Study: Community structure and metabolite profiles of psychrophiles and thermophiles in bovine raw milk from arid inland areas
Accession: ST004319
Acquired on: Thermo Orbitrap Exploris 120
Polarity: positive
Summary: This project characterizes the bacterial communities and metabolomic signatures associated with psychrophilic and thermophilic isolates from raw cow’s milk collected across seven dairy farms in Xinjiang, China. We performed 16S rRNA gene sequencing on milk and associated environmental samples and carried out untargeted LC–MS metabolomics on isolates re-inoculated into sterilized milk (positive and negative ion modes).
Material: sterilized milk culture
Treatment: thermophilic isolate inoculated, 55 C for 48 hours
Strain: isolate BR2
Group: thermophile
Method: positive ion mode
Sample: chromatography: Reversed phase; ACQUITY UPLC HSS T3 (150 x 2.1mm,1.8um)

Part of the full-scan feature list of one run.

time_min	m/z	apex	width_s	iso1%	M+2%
5.14	429.1880	4.7e5	3	21	-
5.14	451.1701	2.0e5	3	20	-
5.14	296.2570	1.6e5	2	18	-
5.14	285.2908	1.5e5	3	19	-
5.14	759.2253	5.8e4	3	38	-
5.14	378.3224	4.9e4	3	-	-
5.14	411.1774	2.0e5	2	17	-
5.14	301.2859	7.1e4	2	-	-
5.15	299.1110	2.5e5	3	14	-
5.15	337.1994	9.1e4	3	-	-
5.15	110.5221	2.5e5	51	-	-
5.15	248.1631	5.0e4	3	-	-
5.16	334.2963	3.8e5	2	23	-
5.16	275.2014	1.3e5	5	26	-
5.16	651.0098	8.1e4	1	-	-
5.16	545.3720	6.2e4	2	-	-
5.16	133.0288	6.0e4	4	-	-
5.16	195.0658	2.9e5	4	-	-
5.16	102.5358	6.0e4	6	-	-
5.16	312.2261	4.8e4	4	-	-
5.17	650.8084	9.8e4	2	-	-
5.17	351.2153	8.8e4	6	-	-
5.17	241.1442	6.9e4	4	-	-
5.17	130.5336	5.1e4	4	-	-
5.17	393.2415	4.9e4	3	-	-
5.17	223.1336	1.0e5	3	-	-
5.17	240.1966	8.9e4	2	-	-
5.17	267.9861	7.5e4	5	-	-
5.17	315.6322	6.0e4	4	-	-
5.17	613.1845	5.6e4	8	-	-
5.18	102.0341	3.5e5	21	-	-
5.18	384.3098	2.1e5	3	20	-
5.18	330.2501	8.6e4	7	-	-
5.18	292.1035	5.3e4	13	-	-
5.18	315.4316	4.6e4	5	-	-
5.18	258.2071	5.4e4	2	-	-
5.18	135.0444	5.0e4	5	-	-
5.18	292.1918	4.8e4	4	-	-
5.19	406.3539	1.3e5	3	-	-
5.19	578.5262	5.7e4	5	-	-
